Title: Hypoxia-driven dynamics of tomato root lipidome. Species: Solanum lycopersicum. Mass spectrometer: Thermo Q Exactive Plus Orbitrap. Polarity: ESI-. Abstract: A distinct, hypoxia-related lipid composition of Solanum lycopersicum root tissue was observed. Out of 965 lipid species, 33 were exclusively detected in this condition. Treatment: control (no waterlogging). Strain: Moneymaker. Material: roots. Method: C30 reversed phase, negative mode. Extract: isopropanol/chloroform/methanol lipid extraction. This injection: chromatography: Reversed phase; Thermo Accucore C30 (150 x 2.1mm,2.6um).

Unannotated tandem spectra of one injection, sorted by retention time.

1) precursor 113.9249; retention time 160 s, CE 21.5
# Product m/z	Intensity
113.9249	100
97.9298	12
69.9976	9
68.9942	14
65.9592	1

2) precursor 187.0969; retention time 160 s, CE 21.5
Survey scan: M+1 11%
# Product m/z	Intensity
187.0968	100
159.8931	9
158.8921	9
143.8980	7
143.1061	4
143.0707	3
142.8968	3
125.0958	47
116.9272	3
113.9250	8
99.9239	4
98.9378	3
69.8889	14
69.8846	10

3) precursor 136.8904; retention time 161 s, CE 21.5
# Product m/z	Intensity
136.8905	100
131.9044	1
105.8642	1
93.0330	7
89.9403	1
69.8801	12

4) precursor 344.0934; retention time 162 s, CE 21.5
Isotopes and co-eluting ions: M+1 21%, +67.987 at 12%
# Product m/z	Intensity
299.0955	100
209.8669	15
194.9261	21
193.9259	50
149.9358	95
148.9165	25
147.9202	14
144.9224	44
115.9192	43
100.9316	18
100.0389	15
99.9245	64
92.9276	19

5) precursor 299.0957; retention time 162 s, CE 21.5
# Product m/z	Intensity
299.0956	100
255.1067	3
252.1308	3
240.8251	4
231.8639	3
199.8501	8
183.8605	3
139.0669	3
116.9274	22
99.9247	5

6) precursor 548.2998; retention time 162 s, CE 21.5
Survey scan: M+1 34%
# Product m/z	Intensity
548.3000	63
330.7129	4
279.2332	100
262.8556	4
71.0428	13

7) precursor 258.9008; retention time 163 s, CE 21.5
# Product m/z	Intensity
200.8582	100
99.9243	5

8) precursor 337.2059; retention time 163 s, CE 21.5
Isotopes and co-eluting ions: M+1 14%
# Product m/z	Intensity
337.2053	100
265.2157	2
246.8232	13
181.8568	2
99.1356	2
60.0529	3

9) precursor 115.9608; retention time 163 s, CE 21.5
# Product m/z	Intensity
115.9612	5
99.9243	100

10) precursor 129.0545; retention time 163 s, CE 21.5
# Product m/z	Intensity
129.0543	29
101.0230	17
99.9243	100
85.0279	47
84.9837	51
84.9371	22
77.9506	12

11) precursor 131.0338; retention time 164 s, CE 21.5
# Product m/z	Intensity
131.0335	7
113.9249	100
99.9244	38
98.9376	7
87.0436	18
85.0643	5

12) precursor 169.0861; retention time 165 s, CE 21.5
# Product m/z	Intensity
169.0863	50
134.8933	12
125.0959	100
125.0591	11
97.0641	7

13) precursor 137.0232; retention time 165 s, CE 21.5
# Product m/z	Intensity
137.0237	100
93.0438	14
93.0331	72

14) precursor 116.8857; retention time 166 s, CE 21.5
# Product m/z	Intensity
100.9245	21
99.9243	100

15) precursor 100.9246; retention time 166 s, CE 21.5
# Product m/z	Intensity
100.9246	100
83.9291	2

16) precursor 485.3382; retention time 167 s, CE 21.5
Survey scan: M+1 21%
# Product m/z	Intensity
485.3383	34
288.2927	100

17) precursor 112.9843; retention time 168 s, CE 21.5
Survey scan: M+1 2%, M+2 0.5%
# Product m/z	Intensity
112.9843	9
68.9942	100

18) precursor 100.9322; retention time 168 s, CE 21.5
# Product m/z	Intensity
100.9625	1
100.9321	100
100.9246	30
100.8983	1
99.9244	29

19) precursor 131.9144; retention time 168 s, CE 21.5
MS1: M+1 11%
# Product m/z	Intensity
115.9194	100
100.9322	6
99.9243	9

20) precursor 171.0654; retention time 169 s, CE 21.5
# Product m/z	Intensity
171.0653	55
127.1120	18
127.0754	100
117.0210	13
115.9195	14
114.9328	19
113.9251	14
69.9940	74
69.9897	48

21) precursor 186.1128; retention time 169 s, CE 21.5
# Product m/z	Intensity
186.1128	100
181.2274	5
158.8923	8
142.8963	8
125.0960	60
99.9242	9
71.0636	10
71.0599	20
71.0545	8
59.0217	5

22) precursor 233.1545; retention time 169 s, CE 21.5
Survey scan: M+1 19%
# Product m/z	Intensity
233.1543	100
188.9416	1
140.1834	1
75.9716	1
70.9549	1

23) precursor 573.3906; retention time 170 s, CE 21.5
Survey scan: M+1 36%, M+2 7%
# Product m/z	Intensity
513.3691	100
288.2928	64
57.0424	6

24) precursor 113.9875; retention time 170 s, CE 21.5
# Product m/z	Intensity
113.9875	18
97.9298	100
69.9976	84
68.9942	95

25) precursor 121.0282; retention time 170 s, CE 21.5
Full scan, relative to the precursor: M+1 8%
# Product m/z	Intensity
121.0282	100
100.9244	3
94.0282	4
57.9514	2
57.0167	2

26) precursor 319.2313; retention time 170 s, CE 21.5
# Product m/z	Intensity
319.2313	100
275.7867	2
245.7222	2
243.8158	3
235.1465	2
89.9912	2
79.9566	2

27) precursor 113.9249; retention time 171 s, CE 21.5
# Product m/z	Intensity
113.9249	100
97.9299	13
69.9975	11
68.9943	13

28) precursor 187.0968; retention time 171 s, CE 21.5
# Product m/z	Intensity
187.0969	100
169.7962	2
159.8930	8
158.8921	10
146.0461	2
143.8978	7
142.8973	6
126.0993	3
125.0959	47
116.9274	6
115.9191	4
113.9251	10
99.9243	5
98.9376	2
97.9300	2
83.0713	2

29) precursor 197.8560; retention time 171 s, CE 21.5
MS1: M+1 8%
# Product m/z	Intensity
197.8560	100
184.2245	2
151.1299	2
112.9845	3
70.0719	4
70.0677	16

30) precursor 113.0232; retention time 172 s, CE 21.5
# Product m/z	Intensity
68.9942	100

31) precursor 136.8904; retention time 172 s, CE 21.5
# Product m/z	Intensity
136.8905	100
93.0330	12
84.8997	2
69.0334	38
56.9129	2

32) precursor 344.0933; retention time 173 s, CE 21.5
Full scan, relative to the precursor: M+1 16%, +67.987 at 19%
# Product m/z	Intensity
299.0958	100
288.3102	8
209.8675	10
194.9257	12
193.9259	32
183.8521	9
178.1869	8
149.9360	45
148.9176	9
144.9223	39
115.9193	30
102.0890	7
100.9323	17
99.9243	58
91.9296	12
70.9179	19
70.9140	22
57.0820	8

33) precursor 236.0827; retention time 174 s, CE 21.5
# Product m/z	Intensity
236.0827	38
200.8516	19
199.8506	34
190.9276	34
178.0402	82
176.0245	86
174.0090	29
146.9379	22
145.9296	42
134.8937	22
103.9187	100
93.0671	20
87.9239	25
71.0672	21
71.0639	42
71.0599	74
71.0543	19

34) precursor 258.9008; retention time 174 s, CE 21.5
# Product m/z	Intensity
200.8582	100
99.9243	5

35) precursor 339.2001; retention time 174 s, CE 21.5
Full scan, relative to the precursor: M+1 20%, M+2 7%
# Product m/z	Intensity
339.1998	100
70.6663	1

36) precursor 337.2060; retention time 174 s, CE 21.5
# Product m/z	Intensity
337.2058	100
252.8249	2
246.8239	12
241.1772	2
164.0412	2
85.8981	3

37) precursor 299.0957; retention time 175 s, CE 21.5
# Product m/z	Intensity
299.0956	100
287.0953	3
255.1052	4
252.9076	2
240.8254	4
199.8502	3
116.9272	15
115.9195	2
99.9242	2
90.9220	2
70.8830	12

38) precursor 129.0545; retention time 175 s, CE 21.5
# Product m/z	Intensity
129.0540	9
116.9274	6
101.0230	5
99.9244	35
97.9296	6
85.0277	8
84.9835	16
68.8920	16
68.8878	100

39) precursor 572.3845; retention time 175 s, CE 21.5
# Product m/z	Intensity
513.3701	20
512.3625	100
288.2932	9
287.2862	30
56.9301	4

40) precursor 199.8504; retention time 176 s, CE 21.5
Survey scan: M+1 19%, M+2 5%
# Product m/z	Intensity
199.8503	100
99.9242	4

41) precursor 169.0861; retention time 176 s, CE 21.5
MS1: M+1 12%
# Product m/z	Intensity
169.0863	40
134.8931	8
125.0959	100
125.0596	9
97.0643	7
71.0485	7

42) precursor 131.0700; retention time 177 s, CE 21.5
# Product m/z	Intensity
131.0702	12
113.9249	100
99.9243	37
98.9378	6
87.0436	16

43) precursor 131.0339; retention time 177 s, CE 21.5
# Product m/z	Intensity
131.0337	6
113.9249	100
99.9243	35
98.9378	5
87.0437	17
71.0643	6
71.0610	8
71.0558	5

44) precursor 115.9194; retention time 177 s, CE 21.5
# Product m/z	Intensity
115.9194	100
99.9244	11

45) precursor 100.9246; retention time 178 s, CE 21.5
# Product m/z	Intensity
100.9246	100
83.9292	2

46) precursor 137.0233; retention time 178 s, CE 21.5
# Product m/z	Intensity
137.0231	94
108.0202	20
99.9246	20
95.0227	16
93.0331	100

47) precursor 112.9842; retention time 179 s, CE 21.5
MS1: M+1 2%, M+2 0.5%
# Product m/z	Intensity
112.9842	9
68.9943	100

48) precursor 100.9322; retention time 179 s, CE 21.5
# Product m/z	Intensity
100.9654	1
100.9321	100
100.9246	29
100.9025	1
99.9244	29

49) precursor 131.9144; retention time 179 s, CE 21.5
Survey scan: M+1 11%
# Product m/z	Intensity
115.9194	100
100.9321	7
99.9244	8

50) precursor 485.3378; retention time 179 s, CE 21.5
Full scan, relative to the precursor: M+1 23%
# Product m/z	Intensity
485.3381	46
288.2927	100

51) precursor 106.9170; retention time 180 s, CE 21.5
# Product m/z	Intensity
106.9172	100
89.9243	57
84.4359	22
70.7976	75
70.7935	52
65.9971	41
51.2266	24
